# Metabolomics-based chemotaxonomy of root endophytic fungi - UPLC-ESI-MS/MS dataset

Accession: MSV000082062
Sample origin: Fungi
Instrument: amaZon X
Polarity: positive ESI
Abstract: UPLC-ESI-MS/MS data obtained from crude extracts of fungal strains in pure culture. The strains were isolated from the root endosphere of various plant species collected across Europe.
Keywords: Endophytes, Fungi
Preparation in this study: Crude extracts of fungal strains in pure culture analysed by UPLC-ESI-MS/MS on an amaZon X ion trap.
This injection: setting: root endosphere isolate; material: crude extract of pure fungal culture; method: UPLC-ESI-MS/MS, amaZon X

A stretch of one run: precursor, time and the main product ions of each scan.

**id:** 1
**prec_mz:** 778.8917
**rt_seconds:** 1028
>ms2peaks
463.118: 15
496.170: 100
497.157: 30
506.166: 17
598.483: 39
599.444: 15
616.480: 87
736.056: 15
737.067: 14
760.496: 47
//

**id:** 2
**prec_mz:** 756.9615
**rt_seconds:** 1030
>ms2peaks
558.463: 3
559.461: 2
576.441: 34
577.046: 2
577.421: 11
738.532: 100
738.839: 8
739.459: 49
//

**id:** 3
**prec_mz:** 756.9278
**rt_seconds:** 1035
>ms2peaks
558.473: 5
576.457: 35
577.425: 14
738.556: 100
739.482: 49
//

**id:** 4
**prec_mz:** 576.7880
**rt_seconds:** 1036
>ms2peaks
259.143: 73
276.107: 89
277.058: 34
300.159: 12
395.901: 10
396.143: 16
396.363: 13
546.264: 16
558.370: 100
559.490: 73
//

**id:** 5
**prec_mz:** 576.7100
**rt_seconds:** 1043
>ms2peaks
234.147: 13
259.047: 40
260.091: 14
276.143: 52
277.149: 27
300.147: 20
546.397: 8
557.377: 23
558.424: 100
559.379: 31
//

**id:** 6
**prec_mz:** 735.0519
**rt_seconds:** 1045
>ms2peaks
294.904: 25
421.141: 64
691.540: 61
691.969: 51
692.363: 46
692.778: 35
693.697: 31
694.100: 100
714.082: 29
715.645: 27
//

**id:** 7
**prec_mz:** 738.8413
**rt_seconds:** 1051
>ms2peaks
259.110: 22
276.107: 33
396.134: 9
558.433: 100
559.409: 40
560.438: 24
561.445: 11
576.185: 11
576.451: 29
577.411: 14
//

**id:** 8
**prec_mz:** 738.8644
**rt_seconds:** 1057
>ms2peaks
259.141: 25
276.149: 35
277.093: 14
300.103: 11
558.434: 100
559.429: 40
560.460: 24
561.332: 6
576.433: 33
577.465: 10
//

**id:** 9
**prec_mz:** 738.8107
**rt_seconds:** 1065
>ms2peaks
259.075: 10
276.140: 28
277.092: 11
396.109: 10
546.302: 10
558.477: 100
559.343: 20
560.323: 10
576.044: 11
576.345: 12
//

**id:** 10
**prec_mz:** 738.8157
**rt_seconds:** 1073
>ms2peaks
276.145: 40
296.209: 14
301.040: 13
558.349: 100
559.387: 23
559.559: 12
560.535: 19
561.505: 52
576.332: 21
577.451: 35
//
